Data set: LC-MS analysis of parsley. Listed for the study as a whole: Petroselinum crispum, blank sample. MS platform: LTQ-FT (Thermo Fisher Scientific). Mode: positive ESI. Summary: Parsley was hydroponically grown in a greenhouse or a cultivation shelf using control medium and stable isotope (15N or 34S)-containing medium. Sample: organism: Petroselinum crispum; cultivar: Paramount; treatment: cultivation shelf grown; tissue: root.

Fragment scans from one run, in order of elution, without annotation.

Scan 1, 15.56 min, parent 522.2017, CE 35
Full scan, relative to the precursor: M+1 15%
> m=342.760 h=100
> m=324.942 h=97
> m=504.246 h=71
> m=424.204 h=65
> m=297.294 h=49
> m=393.393 h=45
> m=288.960 h=33
> m=505.030 h=33
> m=181.036 h=22
> m=421.109 h=20

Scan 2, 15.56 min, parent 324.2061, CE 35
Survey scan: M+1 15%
> m=268.209 h=100
> m=220.140 h=6
> m=212.057 h=3

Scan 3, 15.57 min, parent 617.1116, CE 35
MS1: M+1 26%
> m=425.179 h=100
> m=409.034 h=65
> m=408.129 h=61
> m=424.122 h=44
> m=407.169 h=24
> m=599.081 h=23
> m=391.182 h=11
> m=379.204 h=9
> m=485.259 h=8
> m=455.175 h=8

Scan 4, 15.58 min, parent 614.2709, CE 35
> m=406.175 h=100
> m=481.297 h=65
> m=443.311 h=53
> m=484.567 h=34
> m=485.219 h=34
> m=271.128 h=26
> m=409.160 h=24
> m=373.972 h=21
> m=550.324 h=20
> m=416.488 h=18

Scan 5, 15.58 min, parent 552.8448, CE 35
> m=455.205 h=100
> m=423.133 h=57
> m=361.162 h=14
> m=345.242 h=13
> m=360.065 h=8
> m=436.987 h=7
> m=419.191 h=6
> m=517.284 h=6
> m=436.061 h=5
> m=438.432 h=5

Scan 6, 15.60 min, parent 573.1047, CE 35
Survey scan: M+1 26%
> m=555.154 h=100
> m=439.208 h=56
> m=365.249 h=40
> m=381.115 h=21
> m=537.300 h=16
> m=320.874 h=12
> m=393.123 h=10
> m=411.022 h=9
> m=261.147 h=7
> m=375.199 h=6

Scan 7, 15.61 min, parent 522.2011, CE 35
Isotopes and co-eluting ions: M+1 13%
> m=324.939 h=100
> m=504.418 h=65
> m=486.417 h=53
> m=424.252 h=47
> m=425.920 h=18
> m=343.008 h=16
> m=371.942 h=12
> m=289.055 h=12
> m=505.205 h=11
> m=393.317 h=11

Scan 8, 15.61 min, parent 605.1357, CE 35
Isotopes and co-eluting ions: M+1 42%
> m=397.147 h=100
> m=413.121 h=16
> m=470.950 h=6
> m=443.279 h=5
> m=351.165 h=3
> m=587.227 h=3
> m=514.863 h=3
> m=249.180 h=2
> m=395.377 h=2
> m=430.008 h=2

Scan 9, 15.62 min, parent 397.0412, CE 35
> m=306.948 h=100
> m=379.239 h=79
> m=262.984 h=51
> m=335.028 h=49
> m=350.979 h=46
> m=261.053 h=43
> m=281.029 h=34
> m=248.996 h=31
> m=289.043 h=12
> m=360.912 h=10

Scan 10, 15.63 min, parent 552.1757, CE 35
> m=423.267 h=100
> m=454.130 h=38
> m=336.192 h=18
> m=425.985 h=13
> m=437.349 h=11
> m=436.235 h=9
> m=480.222 h=8
> m=388.318 h=8
> m=360.256 h=5
> m=244.024 h=4

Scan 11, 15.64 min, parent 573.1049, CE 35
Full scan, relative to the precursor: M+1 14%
> m=555.136 h=100
> m=439.228 h=63
> m=365.254 h=47
> m=380.962 h=17
> m=537.266 h=16
> m=392.905 h=14
> m=511.189 h=6
> m=411.295 h=6
> m=375.203 h=5
> m=544.352 h=5

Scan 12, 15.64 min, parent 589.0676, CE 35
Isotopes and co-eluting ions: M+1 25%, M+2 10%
> m=427.077 h=100
> m=409.007 h=60
> m=367.075 h=29
> m=396.970 h=22
> m=307.041 h=22
> m=391.105 h=14
> m=277.023 h=13
> m=336.795 h=9
> m=319.067 h=5
> m=571.106 h=5

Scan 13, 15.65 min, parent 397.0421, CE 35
> m=306.918 h=100
> m=379.021 h=98
> m=335.029 h=60
> m=263.015 h=48
> m=280.953 h=48
> m=260.908 h=45
> m=248.910 h=35
> m=351.098 h=34
> m=361.089 h=11
> m=273.046 h=8

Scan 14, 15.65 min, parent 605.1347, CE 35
> m=397.120 h=100
> m=413.105 h=14
> m=471.164 h=4
> m=443.217 h=3
> m=395.110 h=2
> m=425.099 h=2
> m=347.341 h=2
> m=344.285 h=1
> m=323.226 h=1
> m=532.532 h=1

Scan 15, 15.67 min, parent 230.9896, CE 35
> m=185.007 h=100
> m=213.160 h=86
> m=142.032 h=83
> m=186.985 h=56
> m=212.228 h=42
> m=203.061 h=41
> m=169.035 h=39
> m=143.130 h=38
> m=158.833 h=27
> m=175.198 h=26

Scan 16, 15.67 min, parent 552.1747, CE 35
> m=423.268 h=100
> m=534.508 h=39
> m=454.334 h=39
> m=453.697 h=32
> m=489.867 h=31
> m=405.130 h=30
> m=373.679 h=21
> m=243.891 h=21
> m=533.907 h=18
> m=344.122 h=16

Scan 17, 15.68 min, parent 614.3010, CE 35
> m=422.023 h=100
> m=355.078 h=82
> m=509.138 h=81
> m=380.336 h=77
> m=271.131 h=66
> m=302.051 h=60
> m=356.280 h=55
> m=312.080 h=53
> m=236.852 h=51
> m=303.062 h=38

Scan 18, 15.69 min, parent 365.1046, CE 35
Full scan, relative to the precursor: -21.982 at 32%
> m=347.019 h=100
> m=203.037 h=87
> m=185.079 h=55
> m=275.126 h=33
> m=329.097 h=28
> m=303.095 h=16
> m=319.108 h=8
> m=249.051 h=8
> m=217.086 h=7
> m=321.150 h=5

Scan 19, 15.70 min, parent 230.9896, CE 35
> m=185.052 h=100
> m=213.158 h=96
> m=143.042 h=38
> m=70.057 h=26
> m=175.075 h=25
> m=168.998 h=24
> m=70.880 h=24
> m=141.986 h=23
> m=189.120 h=17
> m=190.026 h=16

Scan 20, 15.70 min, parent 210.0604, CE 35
> m=192.909 h=100
> m=174.951 h=6

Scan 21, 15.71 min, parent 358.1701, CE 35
> m=295.069 h=100
> m=341.080 h=41
> m=258.907 h=37
> m=294.287 h=31
> m=258.266 h=20
> m=208.951 h=13
> m=323.227 h=10
> m=114.962 h=10
> m=277.205 h=7
> m=226.232 h=6

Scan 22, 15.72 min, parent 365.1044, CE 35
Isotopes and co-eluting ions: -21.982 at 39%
> m=203.093 h=100
> m=347.041 h=78
> m=185.050 h=71
> m=275.023 h=34
> m=329.139 h=26
> m=303.210 h=19
> m=319.020 h=11
> m=249.144 h=8
> m=283.234 h=3
> m=217.136 h=3

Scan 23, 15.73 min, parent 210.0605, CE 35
> m=192.880 h=100
> m=174.888 h=6

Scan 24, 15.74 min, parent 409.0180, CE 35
> m=391.012 h=100
> m=319.013 h=14
> m=346.989 h=8
> m=363.132 h=6
> m=373.080 h=4
> m=275.084 h=3
> m=301.031 h=1
> m=345.092 h=1
> m=320.988 h=1

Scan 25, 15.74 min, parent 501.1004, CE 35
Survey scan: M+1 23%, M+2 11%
> m=293.061 h=100
> m=367.094 h=99
> m=396.877 h=41
> m=325.178 h=28
> m=336.752 h=26
> m=365.293 h=20
> m=440.977 h=19
> m=339.077 h=19
> m=277.134 h=14
> m=279.101 h=13

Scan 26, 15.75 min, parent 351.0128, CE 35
> m=333.034 h=100
> m=260.999 h=50
> m=305.070 h=39
> m=289.050 h=10
> m=234.953 h=9
> m=307.068 h=4
> m=217.077 h=4
> m=286.949 h=4
> m=304.061 h=2
> m=314.965 h=2

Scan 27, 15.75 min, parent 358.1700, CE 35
> m=294.909 h=100
> m=258.948 h=15
> m=208.887 h=10
> m=162.900 h=10
> m=258.249 h=9
> m=114.930 h=9
> m=226.116 h=7
> m=317.103 h=4
> m=150.084 h=3
> m=312.739 h=3

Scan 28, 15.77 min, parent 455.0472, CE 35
> m=437.050 h=100
> m=349.096 h=15
> m=419.042 h=13
> m=393.102 h=5
> m=351.163 h=4
> m=307.016 h=3
> m=318.868 h=2
> m=263.083 h=2
> m=320.979 h=2
> m=408.892 h=2

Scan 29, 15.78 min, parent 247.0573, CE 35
> m=228.981 h=100
> m=201.023 h=44
> m=232.084 h=43
> m=86.071 h=40
> m=173.021 h=11
> m=230.184 h=9
> m=203.111 h=9
> m=171.144 h=7
> m=163.047 h=7
> m=184.840 h=6

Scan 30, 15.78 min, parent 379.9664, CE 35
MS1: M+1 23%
> m=335.999 h=100
> m=361.199 h=15
> m=305.243 h=14
> m=251.069 h=7
> m=362.202 h=4
> m=289.124 h=2
> m=234.036 h=2
> m=317.230 h=1
> m=112.056 h=1
> m=233.120 h=1

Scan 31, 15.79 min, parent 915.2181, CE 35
> m=675.042 h=100
> m=817.350 h=55
> m=573.336 h=48

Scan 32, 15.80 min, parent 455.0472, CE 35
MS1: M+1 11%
> m=437.087 h=100
> m=349.149 h=19
> m=419.090 h=12
> m=393.123 h=9
> m=351.013 h=3
> m=306.936 h=3
> m=321.020 h=3
> m=391.087 h=2
> m=263.096 h=2
> m=319.002 h=2

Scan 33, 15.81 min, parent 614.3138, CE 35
> m=409.170 h=100
> m=595.884 h=57
> m=493.533 h=43
> m=441.118 h=33
> m=442.996 h=31
> m=462.044 h=29
> m=480.204 h=29
> m=434.008 h=24
> m=596.497 h=21
> m=461.399 h=19

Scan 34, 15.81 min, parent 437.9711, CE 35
> m=394.099 h=100
> m=392.068 h=8
> m=393.421 h=5
> m=420.169 h=3
> m=419.164 h=3
> m=391.457 h=2
> m=347.854 h=1

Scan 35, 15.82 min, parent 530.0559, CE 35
> m=397.140 h=100
> m=277.101 h=27
> m=306.928 h=27
> m=336.899 h=13
> m=369.077 h=12
> m=308.976 h=6
> m=351.081 h=2
> m=186.995 h=2
> m=376.898 h=2
> m=289.033 h=2

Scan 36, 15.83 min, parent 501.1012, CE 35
> m=367.152 h=100
> m=293.133 h=44
> m=396.928 h=38
> m=325.092 h=18
> m=365.201 h=14
> m=339.010 h=14
> m=483.314 h=11
> m=321.226 h=10
> m=247.197 h=8
> m=335.254 h=7

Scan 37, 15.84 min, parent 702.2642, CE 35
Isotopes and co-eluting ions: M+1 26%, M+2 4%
> m=464.130 h=100
> m=658.519 h=88
> m=539.834 h=71
> m=535.342 h=67
> m=491.706 h=62
> m=504.182 h=50
> m=536.455 h=50
> m=453.942 h=36
> m=524.691 h=32
> m=337.300 h=26

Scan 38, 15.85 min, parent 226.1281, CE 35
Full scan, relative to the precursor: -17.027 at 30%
> m=208.943 h=100
> m=162.964 h=12
> m=179.986 h=5
> m=198.127 h=1
> m=144.161 h=1

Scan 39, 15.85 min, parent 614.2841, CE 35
> m=355.146 h=100
> m=480.285 h=88
> m=484.495 h=82
> m=595.391 h=75
> m=451.420 h=73
> m=408.895 h=51
> m=251.249 h=49
> m=501.061 h=40
> m=297.278 h=38
> m=478.919 h=37

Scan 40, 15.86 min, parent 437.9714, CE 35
> m=394.093 h=100
> m=392.076 h=11
> m=420.140 h=2
> m=419.032 h=2
> m=391.279 h=2
> m=333.337 h=1

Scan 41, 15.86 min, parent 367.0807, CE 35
> m=321.005 h=100
> m=218.936 h=46
> m=188.047 h=18
> m=348.341 h=14
> m=306.992 h=14
> m=349.174 h=12
> m=323.122 h=12
> m=277.140 h=9
> m=169.996 h=8
> m=278.980 h=8

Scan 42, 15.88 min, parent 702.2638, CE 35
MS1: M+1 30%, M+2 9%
> m=568.072 h=100
> m=685.323 h=42
> m=517.033 h=42
> m=360.034 h=41
> m=395.901 h=38
> m=684.628 h=29
> m=226.189 h=19
> m=510.194 h=15
> m=604.831 h=15
> m=522.218 h=14

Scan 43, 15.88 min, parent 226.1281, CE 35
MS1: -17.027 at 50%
> m=208.966 h=100
> m=208.210 h=31
> m=162.882 h=13
> m=180.083 h=6
> m=190.827 h=3
> m=190.131 h=2
> m=209.948 h=1
> m=148.048 h=1

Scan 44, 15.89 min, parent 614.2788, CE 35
> m=362.799 h=100
> m=422.303 h=40
> m=405.297 h=38
> m=409.296 h=33
> m=493.969 h=25
> m=489.751 h=22
> m=377.719 h=22
> m=355.126 h=21
> m=485.393 h=17
> m=452.068 h=17

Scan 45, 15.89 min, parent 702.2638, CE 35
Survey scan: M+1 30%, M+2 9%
> m=569.122 h=100
> m=670.731 h=82
> m=411.443 h=60
> m=582.860 h=58
> m=568.058 h=48
> m=685.156 h=41
> m=511.109 h=41
> m=394.258 h=31
> m=639.711 h=24
> m=522.828 h=13

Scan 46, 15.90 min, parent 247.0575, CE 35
> m=229.140 h=100
> m=86.064 h=52
> m=232.043 h=45
> m=201.013 h=43
> m=230.112 h=13
> m=172.911 h=9
> m=191.214 h=6
> m=203.160 h=6
> m=131.153 h=6
> m=204.945 h=5

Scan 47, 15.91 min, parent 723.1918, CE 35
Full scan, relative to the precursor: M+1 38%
> m=589.129 h=100
> m=637.330 h=79
> m=549.142 h=51
> m=591.114 h=50
> m=679.034 h=46
> m=470.894 h=44
> m=523.227 h=35
> m=625.204 h=34
> m=594.304 h=32
> m=547.330 h=23

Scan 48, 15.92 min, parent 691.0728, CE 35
> m=349.182 h=100
> m=498.939 h=94
> m=491.257 h=66
> m=437.040 h=63
> m=515.338 h=58
> m=645.068 h=54
> m=569.152 h=54
> m=353.968 h=50
> m=451.070 h=45
> m=672.922 h=30

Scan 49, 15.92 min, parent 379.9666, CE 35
> m=335.994 h=100
> m=305.254 h=10
> m=361.115 h=9
> m=251.313 h=3
> m=362.114 h=3
> m=129.070 h=3
> m=306.284 h=2
> m=244.895 h=1
> m=318.319 h=1
> m=334.152 h=1

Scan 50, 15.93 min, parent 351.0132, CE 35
> m=333.031 h=100
> m=261.031 h=50
> m=305.088 h=35
> m=288.968 h=10
> m=234.917 h=9
> m=216.897 h=4
> m=286.892 h=2
> m=331.915 h=2
> m=303.815 h=2
> m=263.016 h=2

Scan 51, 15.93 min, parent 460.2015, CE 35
> m=442.353 h=100
> m=416.205 h=57
> m=414.177 h=48
> m=289.028 h=36
> m=324.839 h=32
> m=370.138 h=32
> m=443.440 h=31
> m=331.107 h=25
> m=145.124 h=21
> m=298.293 h=19

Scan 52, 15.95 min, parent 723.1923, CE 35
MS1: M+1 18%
> m=589.273 h=100
> m=531.024 h=54
> m=292.774 h=43
> m=441.127 h=35
> m=408.739 h=32
> m=577.519 h=27
> m=635.324 h=21

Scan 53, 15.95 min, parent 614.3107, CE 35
> m=516.050 h=100
> m=485.386 h=61
> m=368.868 h=49
> m=479.677 h=47
> m=524.011 h=41
> m=532.572 h=37
> m=434.162 h=34
> m=287.198 h=33
> m=552.341 h=28
> m=516.925 h=24

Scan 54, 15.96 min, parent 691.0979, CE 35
> m=499.284 h=100
> m=655.270 h=55
> m=592.932 h=48
> m=532.880 h=40
> m=557.013 h=36
> m=670.687 h=36
> m=514.384 h=34
> m=671.513 h=18

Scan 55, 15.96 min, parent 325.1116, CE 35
> m=268.194 h=100
> m=269.203 h=20
> m=212.075 h=3
> m=263.018 h=1

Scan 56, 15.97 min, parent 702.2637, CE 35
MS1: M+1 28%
> m=495.086 h=100
> m=615.020 h=77
> m=492.544 h=75
> m=262.926 h=65
> m=604.881 h=23

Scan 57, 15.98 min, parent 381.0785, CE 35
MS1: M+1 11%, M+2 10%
> m=362.967 h=100
> m=337.097 h=32
> m=345.082 h=23
> m=219.134 h=18
> m=201.008 h=18
> m=336.081 h=16
> m=318.920 h=10
> m=275.009 h=8
> m=251.105 h=6
> m=290.846 h=5

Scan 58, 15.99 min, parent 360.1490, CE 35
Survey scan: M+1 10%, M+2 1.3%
> m=326.040 h=100
> m=343.191 h=89
> m=344.099 h=54
> m=325.266 h=39
> m=290.017 h=21
> m=270.965 h=13
> m=280.177 h=13
> m=308.036 h=12
> m=317.189 h=7
> m=288.857 h=7

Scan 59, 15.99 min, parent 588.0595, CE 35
> m=544.181 h=100
> m=395.033 h=68
> m=425.980 h=37
> m=425.125 h=32
> m=381.991 h=22
> m=396.307 h=17
> m=274.885 h=15
> m=365.118 h=13
> m=408.207 h=12
> m=306.222 h=11

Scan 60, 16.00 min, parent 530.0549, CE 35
> m=396.224 h=100
> m=350.159 h=28
> m=485.841 h=27
> m=395.373 h=24
> m=394.696 h=20
> m=276.177 h=17
> m=511.108 h=16
> m=324.152 h=15
> m=321.931 h=15
> m=247.992 h=14

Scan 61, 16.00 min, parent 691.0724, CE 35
> m=556.912 h=100
> m=672.376 h=61
> m=388.271 h=60
> m=499.149 h=56
> m=365.209 h=51
> m=361.754 h=16

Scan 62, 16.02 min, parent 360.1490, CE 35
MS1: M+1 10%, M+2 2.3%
> m=324.838 h=100
> m=342.853 h=73
> m=288.840 h=15
> m=307.024 h=12
> m=342.105 h=12
> m=324.167 h=10
> m=180.046 h=6
> m=163.009 h=5
> m=198.063 h=5
> m=258.812 h=4

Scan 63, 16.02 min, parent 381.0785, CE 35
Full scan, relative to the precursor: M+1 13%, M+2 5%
> m=362.998 h=100
> m=337.080 h=32
> m=200.986 h=20
> m=336.060 h=18
> m=345.141 h=15
> m=219.009 h=15
> m=319.048 h=12
> m=274.926 h=10
> m=335.379 h=8
> m=247.079 h=7

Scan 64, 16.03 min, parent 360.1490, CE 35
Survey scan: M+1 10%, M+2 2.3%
> m=325.954 h=100
> m=344.018 h=75
> m=343.173 h=64
> m=324.685 h=49
> m=280.187 h=20
> m=271.027 h=18
> m=325.336 h=11
> m=290.097 h=10
> m=289.217 h=8
> m=198.131 h=7

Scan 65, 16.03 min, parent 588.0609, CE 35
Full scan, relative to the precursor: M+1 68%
> m=544.149 h=100
> m=395.159 h=64
> m=425.129 h=40
> m=426.126 h=22
> m=382.166 h=20
> m=395.951 h=17
> m=408.032 h=15
> m=365.136 h=13
> m=406.928 h=12
> m=455.083 h=10

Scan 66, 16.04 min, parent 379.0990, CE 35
> m=361.212 h=100
> m=305.339 h=82
> m=129.066 h=30
> m=335.165 h=18
> m=360.259 h=12
> m=343.051 h=11
> m=350.856 h=10
> m=333.186 h=8
> m=112.100 h=8
> m=181.204 h=6

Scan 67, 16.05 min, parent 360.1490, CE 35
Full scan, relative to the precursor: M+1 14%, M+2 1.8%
> m=324.849 h=100
> m=342.923 h=63
> m=288.879 h=18
> m=342.267 h=16
> m=306.904 h=9
> m=324.065 h=8
> m=162.917 h=6
> m=198.114 h=6
> m=180.057 h=5
> m=258.733 h=5

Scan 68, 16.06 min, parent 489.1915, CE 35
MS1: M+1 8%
> m=427.089 h=100
> m=147.030 h=59
> m=355.238 h=57
> m=470.188 h=47
> m=368.329 h=45
> m=248.971 h=38
> m=343.269 h=35
> m=391.270 h=34
> m=425.739 h=31
> m=402.117 h=31

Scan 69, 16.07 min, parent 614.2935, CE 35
> m=480.065 h=100
> m=273.271 h=41
> m=409.061 h=32
> m=485.302 h=28
> m=435.915 h=25
> m=484.059 h=21
> m=271.971 h=15
> m=478.117 h=14
> m=270.928 h=12
> m=397.815 h=9

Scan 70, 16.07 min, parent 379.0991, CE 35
> m=305.320 h=100
> m=361.057 h=89
> m=129.139 h=26
> m=335.115 h=23
> m=343.182 h=19
> m=289.019 h=11
> m=318.839 h=11
> m=180.810 h=10
> m=362.138 h=7
> m=291.140 h=7

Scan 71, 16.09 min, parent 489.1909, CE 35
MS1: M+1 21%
> m=147.076 h=100
> m=406.400 h=88
> m=425.032 h=83
> m=443.309 h=75
> m=279.117 h=61
> m=476.695 h=58
> m=355.295 h=56
> m=371.136 h=55
> m=400.023 h=50
> m=471.940 h=37

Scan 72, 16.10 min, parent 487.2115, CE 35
> m=353.130 h=100
> m=147.077 h=45
> m=469.855 h=38
> m=397.718 h=33
> m=337.193 h=31
> m=279.229 h=31
> m=467.150 h=27
> m=383.760 h=27
> m=397.056 h=22
> m=398.955 h=22

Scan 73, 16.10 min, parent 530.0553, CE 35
> m=396.105 h=100
> m=368.047 h=39
> m=324.104 h=39
> m=394.997 h=33
> m=321.980 h=30
> m=248.179 h=21
> m=274.996 h=18
> m=243.862 h=16
> m=350.182 h=16
> m=349.005 h=14

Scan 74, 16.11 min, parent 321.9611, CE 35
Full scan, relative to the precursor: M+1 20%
> m=277.947 h=100
> m=193.000 h=7
> m=176.062 h=6
> m=130.017 h=2
> m=304.059 h=2
> m=259.880 h=2
> m=231.975 h=1
> m=303.262 h=1

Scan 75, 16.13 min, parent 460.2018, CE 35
> m=297.933 h=100
> m=280.129 h=76
> m=279.256 h=45
> m=416.353 h=37
> m=326.089 h=26
> m=163.179 h=24
> m=414.035 h=23
> m=442.908 h=23
> m=324.290 h=21
> m=239.017 h=18

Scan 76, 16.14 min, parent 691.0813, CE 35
> m=667.836 h=100
> m=429.059 h=68
> m=557.532 h=55
> m=646.298 h=53
> m=487.209 h=42
> m=498.954 h=40
> m=435.208 h=29
> m=396.484 h=19

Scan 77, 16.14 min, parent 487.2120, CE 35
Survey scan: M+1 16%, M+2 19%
> m=353.083 h=100
> m=382.940 h=71
> m=388.889 h=68
> m=424.925 h=40
> m=337.156 h=29
> m=469.464 h=26
> m=334.236 h=26
> m=400.927 h=26
> m=441.015 h=25
> m=397.014 h=23

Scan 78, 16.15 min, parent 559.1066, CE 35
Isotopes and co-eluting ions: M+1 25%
> m=425.205 h=100
> m=541.343 h=69
> m=396.959 h=65
> m=379.227 h=55
> m=378.001 h=47
> m=523.219 h=44
> m=367.112 h=32
> m=350.857 h=27
> m=517.823 h=25
> m=376.853 h=24

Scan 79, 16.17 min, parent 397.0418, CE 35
> m=306.899 h=100
> m=378.985 h=84
> m=335.091 h=52
> m=262.966 h=51
> m=248.933 h=39
> m=351.152 h=38
> m=261.062 h=38
> m=280.836 h=37
> m=308.999 h=10
> m=273.056 h=9

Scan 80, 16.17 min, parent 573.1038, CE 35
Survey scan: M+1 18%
> m=555.159 h=100
> m=439.177 h=57
> m=365.160 h=37
> m=537.353 h=16
> m=321.068 h=11
> m=411.050 h=9
> m=493.362 h=9
> m=381.108 h=9
> m=557.393 h=7
> m=558.676 h=6

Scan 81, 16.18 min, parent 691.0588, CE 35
> m=557.135 h=100
> m=499.137 h=73
> m=603.899 h=36
> m=500.958 h=14
> m=415.231 h=13
> m=509.316 h=10
> m=348.802 h=9
> m=672.996 h=7

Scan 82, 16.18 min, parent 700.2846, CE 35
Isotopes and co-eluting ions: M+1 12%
> m=565.977 h=100
> m=592.127 h=65
> m=682.246 h=51
> m=655.529 h=48
> m=601.803 h=41
> m=604.593 h=37
> m=437.123 h=37
> m=476.215 h=37
> m=449.381 h=35
> m=455.267 h=26

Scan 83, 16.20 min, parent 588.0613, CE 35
> m=427.132 h=100
> m=409.067 h=55
> m=306.991 h=26
> m=366.922 h=24
> m=397.050 h=23
> m=570.938 h=16
> m=390.993 h=11
> m=337.016 h=7
> m=455.256 h=6
> m=457.172 h=5

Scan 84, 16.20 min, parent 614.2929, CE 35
> m=479.984 h=100
> m=435.942 h=52
> m=597.272 h=33
> m=596.222 h=32
> m=403.215 h=29
> m=422.034 h=21
> m=511.171 h=21
> m=568.209 h=16
> m=369.175 h=14
> m=267.138 h=11

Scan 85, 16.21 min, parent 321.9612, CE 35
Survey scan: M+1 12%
> m=278.037 h=100
> m=193.049 h=7
> m=176.047 h=5
> m=304.037 h=3
> m=130.012 h=3
> m=303.170 h=1
> m=259.984 h=1

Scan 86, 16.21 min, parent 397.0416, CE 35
> m=307.008 h=100
> m=379.059 h=88
> m=335.044 h=57
> m=263.100 h=45
> m=280.923 h=43
> m=351.178 h=40
> m=261.044 h=37
> m=248.997 h=31
> m=289.010 h=9
> m=273.104 h=8

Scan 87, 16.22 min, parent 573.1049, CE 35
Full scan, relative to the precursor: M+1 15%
> m=555.126 h=100
> m=439.083 h=34
> m=365.220 h=23
> m=537.290 h=17
> m=380.853 h=15
> m=393.289 h=10
> m=524.627 h=9
> m=291.039 h=8
> m=411.020 h=7
> m=467.328 h=7

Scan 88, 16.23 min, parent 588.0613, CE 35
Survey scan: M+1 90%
> m=427.089 h=100
> m=409.108 h=46
> m=366.992 h=26
> m=306.964 h=19
> m=397.169 h=15
> m=390.956 h=10
> m=571.131 h=8
> m=336.958 h=8
> m=277.028 h=7
> m=544.176 h=5

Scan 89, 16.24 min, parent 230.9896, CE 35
> m=212.952 h=100
> m=184.982 h=96
> m=142.976 h=58
> m=168.919 h=57
> m=158.992 h=28
> m=212.221 h=26
> m=203.114 h=25
> m=189.926 h=20
> m=141.975 h=20
> m=170.964 h=18

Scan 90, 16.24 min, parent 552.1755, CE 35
> m=423.220 h=100
> m=418.140 h=59
> m=424.195 h=36
> m=510.789 h=34
> m=405.100 h=33
> m=343.763 h=28
> m=534.269 h=22
> m=508.824 h=16
> m=488.445 h=14
> m=374.120 h=11

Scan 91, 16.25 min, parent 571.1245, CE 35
> m=379.076 h=100
> m=552.979 h=54
> m=362.974 h=50
> m=535.037 h=45
> m=336.803 h=31
> m=409.069 h=29
> m=437.225 h=26
> m=358.827 h=20
> m=511.118 h=19
> m=541.168 h=19

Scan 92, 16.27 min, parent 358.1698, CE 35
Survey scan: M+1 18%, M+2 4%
> m=295.000 h=100
> m=340.733 h=73
> m=294.368 h=34
> m=258.963 h=29
> m=208.830 h=16
> m=258.247 h=13
> m=339.727 h=8
> m=114.990 h=6
> m=149.981 h=4
> m=226.184 h=4

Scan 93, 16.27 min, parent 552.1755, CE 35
> m=423.293 h=100
> m=427.453 h=26
> m=418.200 h=20
> m=435.364 h=19
> m=508.126 h=19
> m=543.987 h=18
> m=447.706 h=16
> m=426.021 h=14
> m=361.977 h=12
> m=332.134 h=11

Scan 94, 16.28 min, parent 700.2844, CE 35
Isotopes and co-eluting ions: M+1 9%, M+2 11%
> m=566.092 h=100
> m=369.190 h=85
> m=264.330 h=64
> m=507.716 h=55
> m=475.723 h=48
> m=664.264 h=46
> m=509.098 h=44
> m=472.250 h=34
> m=653.968 h=33
> m=444.013 h=32

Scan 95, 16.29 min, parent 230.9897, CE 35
> m=184.910 h=100
> m=213.013 h=53
> m=143.012 h=30
> m=169.070 h=27
> m=203.082 h=14
> m=212.185 h=14
> m=186.943 h=13
> m=158.927 h=12
> m=142.104 h=11
> m=214.250 h=9

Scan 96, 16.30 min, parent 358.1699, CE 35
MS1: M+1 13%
> m=295.078 h=100
> m=340.774 h=62
> m=258.829 h=53
> m=339.827 h=16
> m=208.845 h=16
> m=293.307 h=9
> m=114.966 h=9
> m=257.746 h=5
> m=241.080 h=5
> m=178.993 h=4

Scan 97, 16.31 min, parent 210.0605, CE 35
> m=192.878 h=100
> m=174.971 h=6

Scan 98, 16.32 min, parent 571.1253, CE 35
> m=481.090 h=100
> m=379.191 h=94
> m=362.945 h=85
> m=535.167 h=78
> m=553.291 h=77
> m=408.849 h=69
> m=472.306 h=59
> m=491.063 h=57
> m=454.974 h=44
> m=312.741 h=38

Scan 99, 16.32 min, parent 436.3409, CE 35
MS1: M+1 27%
> m=391.134 h=100
> m=307.043 h=40
> m=392.064 h=16
> m=345.993 h=10
> m=419.201 h=7
> m=289.250 h=6
> m=167.115 h=4
> m=279.115 h=3
> m=149.029 h=3
> m=376.155 h=3

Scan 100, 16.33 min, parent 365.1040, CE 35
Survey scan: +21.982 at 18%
> m=203.005 h=100
> m=347.066 h=81
> m=185.071 h=61
> m=274.965 h=30
> m=329.075 h=18
> m=319.052 h=12
> m=303.064 h=11
> m=217.021 h=4
> m=305.282 h=4
> m=248.980 h=4
